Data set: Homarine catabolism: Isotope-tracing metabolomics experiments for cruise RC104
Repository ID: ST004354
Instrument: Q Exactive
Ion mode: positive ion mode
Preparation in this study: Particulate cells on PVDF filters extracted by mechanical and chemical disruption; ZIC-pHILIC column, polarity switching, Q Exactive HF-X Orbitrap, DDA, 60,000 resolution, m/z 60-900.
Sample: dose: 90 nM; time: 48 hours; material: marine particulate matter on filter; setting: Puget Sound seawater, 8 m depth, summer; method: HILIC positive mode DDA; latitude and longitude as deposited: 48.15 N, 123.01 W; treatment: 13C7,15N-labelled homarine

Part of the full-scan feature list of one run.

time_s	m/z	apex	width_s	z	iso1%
1153	383.399	3.1e4	146	-	-
1154	525.893	9.4e3	109	-	-
1154	117.139	7.9e3	17	-	-
1156	201.134	1.0e4	47	-	-
1156	96.045	9.7e3	34	-	-
1156	238.115	8.0e3	30	-	-
1156	123.015	7.9e3	203	-	-
1157	345.941	1.6e4	34	-	-
1157	225.984	1.1e4	53	-	-
1159	194.084	6.0e4	74	-	-
1159	156.982	1.6e4	14	-	-
1159	384.402	1.0e4	83	-	-
1159	81.521	8.4e3	44	-	-
1159	181.994	7.9e3	11	-	-
1160	83.015	3.5e4	101	-	-
1160	219.109	1.2e4	7	-	-
1160	520.354	1.1e4	54	-	-
1160	129.114	1.0e4	52	-	-
1162	119.040	5.1e4	108	-	-
1163	127.098	2.6e4	44	-	-
1163	142.048	1.4e4	11	-	-
1163	102.536	1.3e4	59	-	-
1163	254.965	1.1e4	41	-	-
1163	343.295	1.0e4	62	-	-
1163	243.207	8.1e3	49	-	-
1164	88.089	1.0e4	20	-	-
1164	84.081	8.2e3	21	-	-
1164	138.103	7.9e3	48	-	-
1166	130.098	1.9e4	55	-	-
1166	279.001	1.0e4	78	-	-
1166	241.022	7.9e3	13	-	-
1167	112.087	1.1e4	66	-	-
1167	140.017	8.2e3	110	-	-
1167	165.051	8.2e3	54	-	-
1168	340.267	2.5e4	290	-	-
1168	229.950	8.2e3	28	-	-
1168	161.999	8.2e3	48	-	-
1170	226.159	9.3e3	42	-	-
1171	165.064	3.3e4	6	-	-
1171	213.098	3.0e4	267	-	-
1173	117.066	8.9e3	73	-	-
1174	497.918	8.7e3	19	-	-
1174	647.883	8.4e3	27	-	-
1174	213.281	7.7e3	27	-	-
1176	221.987	1.0e4	215	-	-
1176	176.116	9.8e3	45	-	-
1176	184.075	9.2e3	19	-	-
1176	73.078	7.9e3	61	-	-
1177	195.974	5.3e4	230	-	-
1177	241.010	7.7e3	47	-	-
1179	346.950	1.4e4	186	-	-
1179	195.088	9.0e3	99	-	-
1180	329.964	8.7e3	88	-	-
1180	101.108	8.5e3	24	-	-
1181	203.955	9.5e3	152	-	-
1181	223.050	8.4e3	14	-	-
1181	220.990	8.2e3	41	-	-
1181	257.986	7.8e3	14	-	-
1181	229.072	7.8e3	33	-	-
1183	142.048	1.2e4	42	-	-
1183	237.954	8.9e3	48	-	-
1183	502.915	7.7e3	11	-	-
1184	96.053	9.8e3	62	-	-
1184	319.114	8.5e3	18	-	-
1184	125.047	7.8e3	18	-	-
1185	123.032	3.2e4	25	-	-
1185	164.053	1.4e4	54	-	-
1185	72.077	1.0e4	56	-	-
1185	226.180	9.3e3	104	-	-
1185	74.093	9.2e3	51	-	-
1187	416.978	9.0e3	42	-	-
1188	184.075	1.1e4	46	-	-
1188	141.061	8.0e3	17	-	-
1190	165.064	3.9e4	21	-	-
1191	123.049	3.2e4	21	-	-
1191	418.952	1.4e4	81	-	-
1191	74.101	1.0e4	33	-	-
1191	308.990	7.9e3	35	-	-
1192	72.085	1.0e4	30	-	-
1192	498.950	9.5e3	78	-	-
1192	196.975	7.9e3	74	-	-
1194	103.087	1.2e4	135	-	-
1194	95.086	8.9e3	82	-	-
1195	182.034	1.3e4	56	-	-
1195	122.970	9.8e3	99	-	-
1195	224.036	9.7e3	59	-	-
1195	81.521	7.7e3	9	-	-
1197	137.056	8.0e3	16	-	-
1197	289.000	8.0e3	11	-	-
1200	503.910	8.5e3	17	-	-
1200	498.914	8.1e3	42	-	-
1201	368.957	9.4e3	89	-	-
1201	172.116	8.0e3	11	-	-
1202	180.073	1.1e4	38	-	-
1204	198.009	2.8e4	56	-	-
1204	161.096	1.9e4	662	-	-
1204	89.060	9.8e3	70	-	-
1204	183.035	9.1e3	59	-	-
1204	647.883	8.8e3	45	-	-
1204	211.108	8.0e3	49	-	-
1205	165.064	3.3e4	13	-	-
1205	123.394	1.1e4	49	-	-
1205	124.097	7.8e3	27	-	-
1207	397.971	1.2e4	19	-	-
1207	192.954	7.7e3	10	-	-
1208	156.077	1.6e4	97	-	-
1210	197.972	1.4e4	73	-	-
1210	179.054	8.5e3	53	-	-
1210	149.117	8.5e3	17	-	-
1211	284.197	3.1e4	483	-	-
1211	158.154	1.1e4	207	-	-
1212	390.939	1.1e4	146	-	-
1212	117.066	8.5e3	42	-	-
1212	142.122	7.9e3	13	-	-
1216	99.971	8.5e3	61	-	-
1216	274.998	7.8e3	27	-	-
1216	230.084	7.7e3	11	-	-
1218	142.048	1.1e4	9	-	-
1218	238.951	7.7e3	41	-	-
1219	199.169	9.2e3	91	-	-
1219	497.918	9.0e3	24	-	-
1219	396.093	8.6e3	22	-	-
1219	101.108	8.1e3	49	-	-
1219	178.123	7.8e3	72	-	-
1221	343.295	9.8e3	49	-	-
1221	112.087	8.2e3	39	-	-
1222	186.036	9.2e3	115	-	-
1222	237.954	7.7e3	61	-	-
1223	156.982	1.7e4	21	-	-
1223	254.965	9.9e3	146	-	-
1223	512.895	8.2e3	8	-	-
1223	234.185	8.2e3	55	-	-
1228	119.040	5.7e4	52	-	-
1228	118.123	9.0e3	57	-	-
1228	319.114	8.4e3	45	-	-
1229	253.965	3.5e4	310	-	-
1229	142.048	1.7e4	17	-	-
1229	95.019	9.1e3	60	-	-
1230	122.688	1.1e4	46	-	-
1232	453.974	9.2e3	130	-	-
1232	329.964	8.7e3	10	-	-
1233	141.006	1.1e4	102	-	-
1233	503.911	9.0e3	85	-	-
1233	88.089	8.4e3	39	-	-
1233	167.043	8.3e3	18	-	-
1235	115.557	1.3e4	109	-	-
1235	123.394	1.1e4	22	-	-
1235	214.902	7.9e3	38	-	-
1236	198.009	3.0e4	44	-	-
1236	268.977	9.5e3	60	-	-
1236	117.102	8.5e3	116	-	-
1238	165.064	4.0e4	38	-	-
1239	75.094	8.8e3	31	-	-
1239	128.071	8.7e3	14	-	-
1240	220.990	8.3e3	54	-	-
1242	241.010	9.9e3	51	-	-
1244	88.089	8.7e3	42	-	-
1246	229.199	9.0e3	33	-	-
1246	172.958	7.8e3	17	-	-
1247	194.084	5.5e4	43	1	14
1247	178.123	8.5e3	31	-	-
1249	127.073	2.7e4	497	-	-
1249	156.982	1.7e4	20	-	-
1249	142.048	1.3e4	14	-	-
1249	230.084	8.5e3	24	-	-
1250	136.950	9.3e3	14	-	-
1250	302.925	8.9e3	46	-	-
1252	524.896	1.1e4	139	-	-
1252	232.114	8.3e3	73	-	-
1253	240.985	1.1e4	160	-	-
1253	99.092	8.2e3	16	-	-
1253	327.943	7.9e3	26	-	-
1253	200.045	7.7e3	18	-	-
1256	145.019	9.8e3	90	-	-
1256	229.950	9.3e3	77	-	-
1256	145.934	8.8e3	57	-	-
1258	123.394	1.0e4	17	-	-
1258	315.003	9.4e3	29	-	-
1258	252.144	8.4e3	30	-	-
1258	112.087	8.4e3	38	-	-
1260	168.050	9.4e3	101	-	-
1260	101.108	9.1e3	22	-	-
1260	144.031	7.9e3	21	-	-
1261	104.908	7.7e3	61	-	-
1262	234.185	8.5e3	80	-	-
1264	233.980	2.5e4	285	-	-
1264	156.982	1.9e4	17	-	-
1264	439.994	1.1e4	158	-	-
1264	196.975	7.7e3	17	-	-
1265	132.102	1.1e4	199	-	-
1265	150.027	8.7e3	132	-	-
1265	502.914	8.3e3	21	-	-
1265	83.018	8.0e3	36	-	-
1267	198.012	1.2e4	50	-	-
1267	392.287	1.0e4	103	-	-
1267	416.978	8.6e3	53	-	-
1267	256.263	8.3e3	67	-	-
1268	172.116	9.6e3	122	-	-
1268	415.981	9.0e3	56	-	-
1269	125.071	2.3e4	291	-	-
